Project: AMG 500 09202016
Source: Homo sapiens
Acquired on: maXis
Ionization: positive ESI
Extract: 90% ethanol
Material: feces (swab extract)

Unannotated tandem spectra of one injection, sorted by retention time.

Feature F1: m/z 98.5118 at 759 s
No. | Product m/z | height
---: | ---: | ---:
1 | 97.010 | 20
2 | 96.009 | 100
3 | 95.011 | 10
4 | 90.948 | 8
5 | 87.061 | 9
6 | 87.003 | 55
7 | 86.007 | 8
8 | 79.000 | 6

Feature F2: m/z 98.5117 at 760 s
No. | Product m/z | height
---: | ---: | ---:
1 | 97.009 | 36
2 | 96.076 | 3
3 | 96.009 | 100
4 | 88.003 | 8
5 | 87.004 | 62
6 | 86.955 | 6
7 | 86.006 | 7

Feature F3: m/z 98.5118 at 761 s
No. | Product m/z | height
---: | ---: | ---:
1 | 97.010 | 7
2 | 96.009 | 100
3 | 95.010 | 5
4 | 90.950 | 3
5 | 88.950 | 3
6 | 88.002 | 4
7 | 87.004 | 50
8 | 86.006 | 14

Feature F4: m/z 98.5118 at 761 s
No. | Product m/z | height
---: | ---: | ---:
1 | 97.009 | 40
2 | 96.009 | 100
3 | 95.010 | 22
4 | 90.946 | 5
5 | 88.008 | 9
6 | 87.004 | 87
7 | 86.006 | 34
8 | 77.999 | 12
9 | 77.102 | 10
10 | 74.937 | 7

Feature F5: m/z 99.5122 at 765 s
No. | Product m/z | height
---: | ---: | ---:
1 | 98.009 | 6
2 | 97.941 | 2
3 | 97.009 | 100
4 | 96.009 | 89
5 | 90.952 | 1
6 | 90.115 | 2
7 | 89.001 | 3
8 | 88.004 | 15
9 | 87.905 | 2
10 | 87.035 | 2
11 | 87.004 | 78
12 | 77.997 | 3
13 | 74.983 | 2

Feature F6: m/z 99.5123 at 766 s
No. | Product m/z | height
---: | ---: | ---:
1 | 98.009 | 1
2 | 97.126 | 2
3 | 97.009 | 63
4 | 96.009 | 100
5 | 93.002 | 1
6 | 92.947 | 1
7 | 92.072 | 1
8 | 88.006 | 14
9 | 87.004 | 66
10 | 82.992 | 1
11 | 79.000 | 2
12 | 77.935 | 1
13 | 77.894 | 2

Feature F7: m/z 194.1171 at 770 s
No. | Product m/z | height
---: | ---: | ---:
1 | 194.116 | 100
2 | 186.003 | 14
3 | 172.975 | 16
4 | 148.084 | 22
5 | 135.045 | 51
6 | 135.012 | 18
7 | 125.965 | 16
